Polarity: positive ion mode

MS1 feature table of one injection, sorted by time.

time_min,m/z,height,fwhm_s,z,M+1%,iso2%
0.31,83.012,4.7e3,2,-,-,-
0.32,84.078,2.4e4,1,-,-,-
0.32,334.912,5.8e3,2,-,-,-
0.32,272.943,2.6e4,2,-,-,-
0.32,427.150,2.3e4,1,-,-,-
0.32,404.993,2.2e4,1,-,-,-
0.32,524.996,2.1e4,1,-,-,-
0.32,169.093,2.0e4,1,-,-,-
0.32,305.055,1.3e4,1,-,-,-
0.32,356.905,8.8e3,2,-,-,-
0.32,592.980,8.5e3,1,-,-,-
0.32,188.173,5.9e3,2,-,-,-
0.32,185.110,5.8e3,2,-,-,-
0.32,402.901,5.7e3,1,-,-,-
0.32,476.913,5.2e3,2,-,-,-
0.33,424.894,2.4e4,1,-,-,-
0.33,478.998,2.3e4,2,-,-,-
0.33,440.869,1.8e4,1,-,-,-
0.33,320.869,1.8e4,2,-,-,-
0.33,614.975,1.7e4,1,-,-,-
0.33,599.006,1.4e4,1,-,-,-
0.33,443.126,1.2e4,1,-,-,-
0.33,492.883,1.1e4,1,-,-,-
0.33,644.831,1.1e4,1,-,-,-
0.33,560.870,1.1e4,1,-,-,-
0.33,628.861,1.0e4,1,-,-,-
0.33,576.842,9.6e3,1,-,-,-
0.33,712.822,9.2e3,1,-,-,-
0.33,411.010,8.8e3,1,-,-,-
0.33,696.848,8.5e3,1,-,-,-
0.33,178.055,7.9e3,2,-,-,-
0.33,456.843,7.5e3,2,-,-,-
0.33,780.811,7.1e3,1,-,-,-
0.33,189.157,6.8e3,1,-,-,-
0.33,631.115,6.8e3,1,-,-,-
0.33,372.881,6.2e3,2,-,-,-
0.33,660.809,6.1e3,1,-,-,-
0.33,548.986,3.9e3,2,-,-,-
0.33,614.811,3.0e4,1,-,-,-
0.33,546.823,3.0e4,1,-,-,-
0.33,750.787,3.0e4,1,-,-,-
0.33,562.960,2.9e4,1,-,-,-
0.33,682.802,2.8e4,1,-,-,-
0.33,634.877,2.8e4,1,-,-,-
0.33,702.864,2.6e4,1,-,-,-
0.33,326.886,2.6e4,2,-,-,-
0.33,310.911,2.3e4,1,-,-,-
0.33,886.764,2.2e4,1,-,-,-
0.33,938.778,2.0e4,1,-,-,-
0.33,770.854,1.8e4,1,-,-,-
0.33,90.974,1.7e4,2,-,-,-
0.33,494.972,1.5e4,1,-,-,-
0.33,355.056,1.4e4,2,-,-,-
0.33,682.963,1.2e4,1,-,-,-
0.33,838.841,1.2e4,1,-,-,-
0.33,396.872,1.2e4,1,-,-,-
0.33,480.833,1.2e4,1,-,-,-
0.33,630.953,1.1e4,1,-,-,-
0.33,600.841,1.0e4,2,-,-,-
0.33,578.935,9.6e3,1,-,-,-
0.33,750.951,9.4e3,1,-,-,-
0.33,698.940,9.1e3,1,-,-,-
0.33,351.987,9.1e3,1,-,-,-
0.33,380.898,8.6e3,1,-,-,-
0.33,736.813,8.1e3,1,-,-,-
0.33,668.826,7.5e3,1,-,-,-
0.33,336.014,7.3e3,1,-,-,-
0.33,906.825,6.8e3,1,-,-,-
0.33,559.019,6.6e3,1,-,-,-
0.33,886.921,5.7e3,1,-,-,-
0.33,419.209,5.6e3,2,-,-,-
0.33,539.977,4.5e3,2,-,-,-
0.33,479.846,4.5e3,1,-,-,-
0.34,371.029,2.1e4,1,-,-,-
0.34,206.883,1.8e4,2,-,-,-
0.34,475.914,1.2e4,1,-,-,-
0.34,387.004,1.1e4,1,-,-,-
0.34,165.984,2.0e4,1,-,-,-
0.34,150.009,1.3e4,1,-,-,-
0.34,197.098,1.2e4,2,-,-,-
0.34,177.022,1.1e4,2,-,-,-
0.34,179.088,9.1e3,2,-,-,-
0.34,213.071,8.5e3,1,-,-,-
0.34,120.000,8.5e3,1,-,-,-
0.34,306.974,5.2e3,1,-,-,-
0.35,180.901,2.6e4,2,-,-,-
0.35,222.025,1.7e4,1,-,-,-
0.35,185.956,1.5e4,2,-,-,-
0.35,201.930,1.5e4,1,-,-,-
0.35,196.874,1.4e4,2,-,-,-
0.35,284.993,4.8e3,2,-,-,-
0.35,156.074,3.1e4,1,-,-,-
0.35,110.069,2.4e4,1,-,-,-
0.35,169.056,1.4e4,1,-,-,-
0.35,151.045,1.2e4,1,-,-,-
0.35,290.145,1.2e4,2,-,-,-
0.35,137.069,1.0e4,2,-,-,-
0.35,304.159,8.5e3,2,-,-,-
0.35,353.051,6.2e3,1,-,-,-
0.35,326.011,6.2e3,2,-,-,-
0.35,189.131,6.0e3,1,-,-,-
0.35,155.040,5.8e3,1,-,-,-
0.35,157.105,5.7e3,2,-,-,-
0.35,300.860,4.1e3,2,-,-,-
0.36,289.943,1.8e4,1,-,-,-
0.36,192.021,1.7e4,2,-,-,-
0.36,409.901,1.4e4,1,-,-,-
0.36,263.008,1.2e4,2,-,-,-
0.36,398.838,7.4e3,2,-,-,-
0.36,382.864,7.0e3,2,-,-,-
0.36,142.945,5.6e3,3,-,-,-
0.36,262.140,5.3e3,2,-,-,-
0.36,304.997,5.2e3,2,-,-,-
0.36,84.042,2.1e4,1,-,-,-
0.36,126.019,1.6e4,2,-,-,-
0.36,159.074,1.6e4,2,-,-,-
0.36,349.108,1.4e4,3,-,-,-
0.36,257.000,1.3e4,2,-,-,-
0.36,365.101,9.2e3,3,-,-,-
0.36,276.154,4.8e3,4,-,-,-
0.37,80.971,6.2e3,2,-,-,-
0.37,430.964,6.1e3,1,-,-,-
0.37,324.045,5.8e3,2,-,-,-
0.37,452.945,5.0e3,3,-,-,-
0.37,97.025,4.9e3,2,-,-,-
0.37,382.064,4.1e3,2,-,-,-
0.37,178.140,2.7e4,2,-,-,-
0.37,160.093,2.3e4,2,-,-,-
0.37,114.063,1.8e4,2,-,-,-
0.37,354.969,5.3e3,3,-,-,-
0.37,129.063,4.2e3,1,-,-,-
0.38,138.052,1.5e4,2,-,-,-
0.38,136.045,1.2e4,2,-,-,-
0.38,354.076,9.8e3,2,-,-,-
0.38,332.987,9.7e3,5,-,-,-
0.38,292.102,9.7e3,2,-,-,-
0.38,154.056,6.7e3,2,-,-,-
0.38,370.049,6.6e3,2,-,-,-
0.38,310.112,4.2e3,2,-,-,-
0.38,274.090,2.3e4,2,1,11,-
0.38,102.089,2.0e4,1,-,-,-
0.38,244.078,1.9e4,2,-,-,-
0.38,173.040,1.6e4,2,-,-,-
0.38,348.069,9.8e3,3,-,-,-
0.38,227.059,5.6e3,2,-,-,-
0.38,228.975,5.4e3,2,-,-,-
0.38,705.188,4.8e3,2,-,-,-
0.39,247.041,2.5e4,2,-,-,-
0.39,689.214,1.9e4,2,-,-,-
0.39,247.199,1.8e4,1,-,-,-
0.39,263.085,1.6e4,2,-,-,-
0.39,371.055,8.4e3,2,-,-,-
0.39,285.069,7.8e3,2,-,-,-
0.39,299.084,6.7e3,2,-,-,-
0.39,546.295,6.0e3,2,-,-,-
0.39,273.653,5.9e3,2,-,-,-
0.39,245.077,4.9e3,2,-,-,-
0.39,201.084,3.7e3,2,-,-,-
0.39,461.273,3.7e3,1,-,-,-
0.39,231.095,3.6e3,1,-,-,-
0.40,314.084,2.3e4,2,-,-,-
0.40,112.048,2.2e4,2,-,-,-
0.40,346.038,1.7e4,1,-,-,-
0.40,125.068,1.3e4,2,-,-,-
0.40,188.124,1.1e4,1,-,-,-
0.40,324.054,1.0e4,2,-,-,-
0.40,176.124,9.7e3,1,-,-,-
0.40,259.091,9.4e3,2,-,-,-
0.40,187.106,8.5e3,2,-,-,-
0.40,212.089,7.9e3,2,-,-,-
0.40,330.054,6.5e3,2,-,-,-
0.40,273.000,5.0e3,2,-,-,-
0.40,153.099,4.8e3,2,-,-,-
0.40,345.210,4.8e3,2,-,-,-
0.40,139.082,4.5e3,1,-,-,-
0.40,327.061,4.4e3,2,-,-,-
0.40,194.045,4.4e3,2,-,-,-
0.40,174.146,8.2e3,2,-,-,-
0.40,279.089,7.3e3,3,-,-,-
0.40,186.108,7.1e3,3,-,-,-
0.40,275.933,5.7e3,7,-,-,-
0.40,207.983,4.7e3,10,-,-,-
0.40,234.905,4.5e3,5,-,-,-
0.40,216.029,4.0e3,2,-,-,-
0.41,146.024,1.6e4,2,-,-,-
0.41,192.029,1.4e4,2,-,-,-
0.41,204.380,1.3e4,2,-,-,-
0.41,199.185,4.0e3,19,-,-,-
0.42,193.928,9.2e3,10,-,-,-
0.42,131.927,5.4e3,9,-,-,-
0.42,254.007,3.8e3,2,-,-,-
0.42,136.929,3.0e4,9,-,-,-
0.42,161.977,1.0e4,8,-,-,-
0.42,172.955,5.5e3,3,-,-,-
0.43,204.994,5.6e3,7,-,-,-
0.43,185.112,5.1e3,8,-,-,-
0.43,193.115,3.8e3,7,-,-,-
0.43,229.149,4.2e3,3,-,-,-
0.43,147.110,4.0e3,6,-,-,-
0.43,233.912,3.7e3,3,-,-,-
